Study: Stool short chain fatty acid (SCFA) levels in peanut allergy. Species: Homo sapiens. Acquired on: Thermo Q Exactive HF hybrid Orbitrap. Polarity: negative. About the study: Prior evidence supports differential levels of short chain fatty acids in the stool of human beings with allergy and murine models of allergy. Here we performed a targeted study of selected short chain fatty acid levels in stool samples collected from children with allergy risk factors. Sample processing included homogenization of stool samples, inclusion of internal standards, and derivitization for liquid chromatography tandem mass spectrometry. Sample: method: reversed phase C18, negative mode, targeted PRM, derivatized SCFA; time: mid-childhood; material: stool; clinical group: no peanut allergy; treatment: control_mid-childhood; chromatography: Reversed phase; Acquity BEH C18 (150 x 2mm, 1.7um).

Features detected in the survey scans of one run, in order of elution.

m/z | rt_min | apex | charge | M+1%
375.0818 | 5.70 | 1.0e4 | - | -
443.8663 | 5.70 | 9.6e3 | - | -
174.9971 | 5.70 | 6.9e3 | - | -
157.0864 | 5.71 | 1.0e4 | - | -
288.9729 | 5.72 | 2.4e4 | - | -
283.9473 | 5.72 | 1.6e4 | - | -
446.9069 | 5.72 | 1.3e4 | - | -
166.9073 | 5.72 | 2.2e4 | - | -
269.0061 | 5.72 | 1.2e4 | - | -
325.9357 | 5.72 | 8.9e3 | - | -
235.9904 | 5.73 | 2.2e4 | - | -
343.0021 | 5.73 | 1.7e4 | - | -
254.9900 | 5.73 | 2.2e4 | - | -
197.8120 | 5.73 | 1.8e4 | - | -
320.9195 | 5.73 | 1.6e4 | - | -
477.9742 | 5.73 | 1.6e4 | - | -
272.8993 | 5.73 | 1.5e4 | - | -
300.9970 | 5.73 | 3.0e4 | - | -
426.1027 | 5.73 | 2.0e4 | - | -
186.9294 | 5.73 | 1.9e4 | - | -
178.0586 | 5.73 | 1.5e4 | - | -
179.0649 | 5.73 | 1.4e4 | - | -
309.0539 | 5.74 | 2.0e4 | - | -
333.9673 | 5.74 | 1.5e4 | - | -
173.0225 | 5.74 | 1.4e4 | - | -
311.9936 | 5.74 | 2.9e4 | - | -
292.0252 | 5.74 | 2.7e4 | - | -
305.0036 | 5.74 | 2.5e4 | - | -
393.1448 | 5.74 | 2.5e4 | - | -
150.0189 | 5.74 | 2.2e4 | - | -
325.0987 | 5.74 | 2.1e4 | - | -
171.0658 | 5.74 | 2.0e4 | - | -
291.9562 | 5.74 | 1.9e4 | - | -
205.0290 | 5.74 | 1.7e4 | - | -
452.0678 | 5.74 | 1.6e4 | - | -
196.3432 | 5.74 | 1.5e4 | - | -
295.9827 | 5.75 | 3.0e4 | - | -
292.0346 | 5.75 | 2.9e4 | - | -
193.0494 | 5.75 | 2.3e4 | - | -
176.9599 | 5.75 | 2.2e4 | - | -
236.0469 | 5.75 | 2.1e4 | - | -
261.0692 | 5.75 | 2.0e4 | - | -
328.9514 | 5.75 | 1.9e4 | - | -
300.9770 | 5.75 | 1.7e4 | - | -
176.0461 | 5.75 | 1.3e4 | - | -
296.9727 | 5.75 | 2.8e4 | - | -
228.9088 | 5.75 | 2.0e4 | - | -
294.9435 | 5.75 | 1.8e4 | - | -
305.9941 | 5.76 | 2.2e4 | - | -
225.0076 | 5.76 | 2.0e4 | - | -
389.1226 | 5.76 | 1.8e4 | - | -
192.8901 | 5.76 | 1.6e4 | - | -
449.0488 | 5.76 | 1.5e4 | - | -
259.0658 | 5.76 | 1.1e4 | - | -
212.9791 | 5.76 | 3.0e4 | - | -
153.0631 | 5.76 | 2.4e4 | - | -
197.8120 | 5.76 | 2.0e4 | - | -
231.0311 | 5.76 | 1.7e4 | - | -
176.8836 | 5.76 | 1.6e4 | - | -
388.0537 | 5.76 | 1.5e4 | - | -
200.1647 | 5.76 | 1.4e4 | - | -
447.0533 | 5.77 | 3.0e4 | - | -
318.9225 | 5.77 | 2.9e4 | - | -
425.0993 | 5.77 | 2.4e4 | - | -
309.8569 | 5.77 | 2.1e4 | - | -
331.0925 | 5.77 | 2.0e4 | - | -
383.0067 | 5.77 | 1.8e4 | - | -
419.9625 | 5.77 | 1.4e4 | - | -
296.9682 | 5.77 | 1.3e4 | - | -
150.9461 | 5.77 | 1.9e4 | - | -
171.9464 | 5.77 | 1.8e4 | - | -
382.0571 | 5.77 | 1.6e4 | - | -
343.9066 | 5.77 | 1.4e4 | - | -
234.0434 | 5.77 | 1.4e4 | - | -
266.0674 | 5.77 | 1.2e4 | - | -
488.8295 | 5.77 | 1.1e4 | - | -
299.9196 | 5.78 | 2.0e4 | - | -
159.0656 | 5.78 | 1.2e4 | - | -
186.9291 | 5.79 | 1.5e4 | - | -
250.1452 | 5.79 | 1.2e4 | - | -
191.0195 | 5.79 | 1.2e4 | - | -
162.9982 | 5.79 | 1.2e4 | - | -
155.8734 | 5.79 | 1.1e4 | - | -
172.9291 | 5.79 | 1.1e4 | - | -
209.9208 | 5.79 | 1.5e4 | - | -
324.8592 | 5.79 | 1.5e4 | - | -
352.8726 | 5.79 | 1.2e4 | - | -
172.0278 | 5.79 | 8.9e3 | - | -
220.0616 | 5.80 | 2.1e4 | - | -
221.9028 | 5.80 | 1.4e4 | - | -
184.8950 | 5.80 | 1.1e4 | - | -
169.0501 | 5.80 | 8.0e3 | - | -
185.0062 | 5.80 | 6.2e3 | - | -
216.0130 | 5.80 | 1.4e4 | - | -
308.9985 | 5.80 | 1.2e4 | - | -
307.8565 | 5.80 | 9.3e3 | - | -
164.0347 | 5.80 | 8.9e3 | - | -
278.0899 | 5.80 | 6.8e3 | - | -
232.9149 | 5.81 | 2.6e4 | - | -
437.1482 | 5.81 | 1.7e4 | - | -
234.9119 | 5.81 | 1.5e4 | - | -
236.8780 | 5.81 | 1.4e4 | - | -
226.9276 | 5.81 | 1.3e4 | - | -
185.0815 | 5.81 | 9.6e3 | - | -
164.8355 | 5.81 | 8.0e3 | - | -
337.8895 | 5.81 | 7.2e3 | - | -
265.8903 | 5.81 | 1.9e4 | - | -
329.8390 | 5.81 | 1.7e4 | - | -
236.7591 | 5.81 | 9.5e3 | - | -
158.0816 | 5.81 | 9.1e3 | - | -
321.1210 | 5.81 | 9.1e3 | - | -
236.9123 | 5.81 | 8.4e3 | - | -
314.8512 | 5.81 | 8.3e3 | - | -
252.9967 | 5.81 | 6.8e3 | - | -
155.9307 | 5.82 | 9.8e3 | - | -
249.9641 | 5.82 | 7.7e3 | - | -
174.9966 | 5.82 | 7.3e3 | - | -
212.9107 | 5.82 | 6.2e3 | - | -
234.7617 | 5.82 | 2.8e4 | - | -
350.8590 | 5.82 | 1.7e4 | - | -
211.0611 | 5.82 | 9.7e3 | - | -
249.9423 | 5.82 | 7.4e3 | - | -
165.0551 | 5.82 | 1.9e4 | - | -
223.9021 | 5.82 | 1.9e4 | - | -
196.8850 | 5.82 | 1.6e4 | - | -
300.9027 | 5.82 | 1.5e4 | - | -
277.0947 | 5.82 | 1.5e4 | - | -
177.0399 | 5.82 | 9.0e3 | - | -
176.9516 | 5.82 | 8.5e3 | - | -
377.8446 | 5.82 | 6.9e3 | - | -
311.8525 | 5.82 | 6.5e3 | - | -
263.8559 | 5.82 | 6.2e3 | - | -
196.9216 | 5.83 | 1.7e4 | - | -
291.8655 | 5.83 | 1.2e4 | - | -
196.8945 | 5.83 | 8.3e3 | - | -
216.8689 | 5.83 | 7.0e3 | - | -
160.9821 | 5.83 | 6.7e3 | - | -
246.9366 | 5.83 | 6.3e3 | - | -
233.9106 | 5.83 | 5.5e3 | - | -
203.8442 | 5.83 | 2.3e4 | - | -
235.8619 | 5.83 | 2.0e4 | - | -
171.0194 | 5.83 | 8.1e3 | - | -
219.9311 | 5.83 | 7.2e3 | - | -
168.9055 | 5.83 | 6.2e3 | - | -
333.9388 | 5.83 | 6.0e3 | - | -
172.8315 | 5.83 | 5.9e3 | - | -
170.9849 | 5.84 | 9.6e3 | - | -
159.8861 | 5.84 | 6.4e3 | - | -
211.0033 | 5.84 | 6.4e3 | - | -
225.1073 | 5.84 | 5.9e3 | - | -
156.9247 | 5.84 | 5.8e3 | - | -
156.9151 | 5.84 | 6.8e3 | - | -
208.0362 | 5.85 | 7.6e3 | - | -
341.9062 | 5.85 | 5.8e3 | - | -
318.0504 | 5.85 | 5.5e3 | - | -
208.8370 | 5.85 | 9.7e3 | - | -
166.9262 | 5.85 | 6.1e3 | - | -
190.9210 | 5.85 | 5.5e3 | - | -
330.8998 | 5.86 | 9.2e3 | - | -
316.0614 | 5.86 | 8.1e3 | - | -
163.8463 | 5.86 | 6.7e3 | - | -
256.8223 | 5.86 | 6.3e3 | - | -
209.9352 | 5.86 | 1.9e4 | - | -
235.9904 | 5.86 | 1.8e4 | - | -
304.9178 | 5.86 | 1.0e4 | - | -
287.1869 | 5.86 | 8.2e3 | - | -
207.9839 | 5.86 | 7.9e3 | - | -
265.8868 | 5.87 | 1.2e4 | - | -
210.9834 | 5.87 | 5.9e3 | - | -
198.8850 | 5.87 | 6.6e3 | - | -
218.8537 | 5.87 | 5.8e3 | - | -
336.1207 | 5.88 | 1.6e4 | - | -
253.8270 | 5.88 | 6.9e3 | - | -
262.8516 | 5.89 | 1.1e4 | - | -
252.0993 | 5.89 | 9.7e3 | - | -
174.9981 | 5.89 | 6.5e3 | - | -
345.8648 | 5.89 | 6.3e3 | - | -
309.9138 | 5.89 | 5.7e3 | - | -
253.8609 | 5.89 | 2.8e4 | - | -
309.8705 | 5.89 | 1.2e4 | - | -
179.8414 | 5.89 | 1.1e4 | - | -
289.9373 | 5.89 | 8.2e3 | - | -
185.0063 | 5.89 | 6.8e3 | - | -
174.8283 | 5.89 | 6.7e3 | - | -
323.9011 | 5.89 | 5.6e3 | - | -
442.8950 | 5.89 | 5.5e3 | - | -
309.8800 | 5.90 | 1.1e4 | - | -
355.8625 | 5.90 | 7.3e3 | - | -
239.1290 | 5.90 | 7.1e3 | - | -
197.0565 | 5.90 | 7.1e3 | - | -
256.9554 | 5.90 | 6.2e3 | - | -
308.9984 | 5.90 | 5.9e3 | - | -
163.0394 | 5.90 | 5.9e3 | - | -
217.0128 | 5.90 | 5.6e3 | - | -
248.9189 | 5.90 | 5.7e3 | - | -
226.9008 | 5.90 | 1.0e4 | - | -
311.8524 | 5.90 | 5.9e3 | - | -
175.8255 | 5.90 | 5.5e3 | - | -
156.9246 | 5.90 | 5.5e3 | - | -
251.8638 | 5.91 | 3.0e4 | - | -
